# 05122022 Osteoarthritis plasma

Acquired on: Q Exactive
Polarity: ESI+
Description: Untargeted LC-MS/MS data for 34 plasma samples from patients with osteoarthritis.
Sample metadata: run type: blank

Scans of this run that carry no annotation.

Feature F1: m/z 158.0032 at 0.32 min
```text
peak 78.9973 217
peak 97.0077 439
peak 106.9921 999
peak 125.0027 947
```

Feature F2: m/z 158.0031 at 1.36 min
```text
peak 78.9972 255
peak 97.0077 480
peak 106.9920 999
peak 125.0026 991
peak 130.0080 48
```

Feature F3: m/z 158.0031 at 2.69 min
```text
peak 78.9973 217
peak 97.0077 436
peak 106.9921 999
peak 125.0026 859
peak 130.0083 46
```

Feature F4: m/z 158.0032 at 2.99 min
```text
peak 78.9973 235
peak 97.0077 487
peak 106.9920 999
peak 125.0026 908
peak 130.0079 45
```

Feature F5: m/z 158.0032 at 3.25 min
```text
peak 78.9973 239
peak 97.0078 467
peak 106.9920 999
peak 125.0026 885
```

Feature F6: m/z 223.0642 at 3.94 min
```text
peak 68.0494 168
peak 93.0698 172
peak 107.0858 178
peak 109.1018 233
peak 121.1011 180
peak 165.1276 162
peak 176.9806 215
peak 209.0116 306
peak 223.0648 999
```

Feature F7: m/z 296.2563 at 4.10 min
```text
peak 53.6174 41
peak 56.4508 46
peak 69.4472 44
peak 69.6209 49
peak 78.4616 127
peak 84.4717 48
peak 96.1439 47
peak 131.3644 50
peak 149.4953 50
peak 169.7616 62
peak 296.2566 999
```

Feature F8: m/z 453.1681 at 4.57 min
```text
peak 160.8506 47
peak 177.9334 61
peak 313.8805 140
peak 404.2080 54
peak 453.1681 999
```

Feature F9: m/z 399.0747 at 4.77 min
```text
peak 84.9597 58
peak 91.8944 58
peak 105.0337 270
peak 148.0375 40
peak 149.0599 999
peak 160.9920 53
peak 179.0015 511
peak 193.8900 48
peak 197.0123 851
peak 215.0227 153
peak 223.0263 53
peak 249.0437 75
peak 252.0019 45
peak 267.0544 334
peak 358.4116 51
peak 371.0804 310
peak 399.0761 567
```

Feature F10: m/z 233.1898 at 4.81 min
```text
peak 158.1249 38
peak 217.1588 165
peak 233.1903 999
```

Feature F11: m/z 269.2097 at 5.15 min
```text
peak 93.0379 66
peak 145.9267 70
peak 158.0518 92
peak 251.0075 77
peak 269.2089 999
```

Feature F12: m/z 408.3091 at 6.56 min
```text
peak 81.0187 999
peak 89.0597 117
peak 94.0264 325
peak 108.0420 86
peak 122.0581 75
peak 136.0734 78
peak 150.0891 129
peak 163.0756 54
peak 164.1049 217
peak 166.1038 53
peak 178.1212 112
peak 192.1367 80
peak 193.8853 60
peak 195.1220 126
peak 206.1516 134
peak 221.1756 162
peak 236.1633 100
peak 250.1781 799
peak 266.1730 231
```

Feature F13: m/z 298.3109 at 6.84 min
```text
peak 65.1001 51
peak 70.0223 54
peak 74.3726 52
peak 78.5085 143
peak 113.2521 51
peak 170.1396 70
peak 286.4457 54
peak 298.3109 999
```
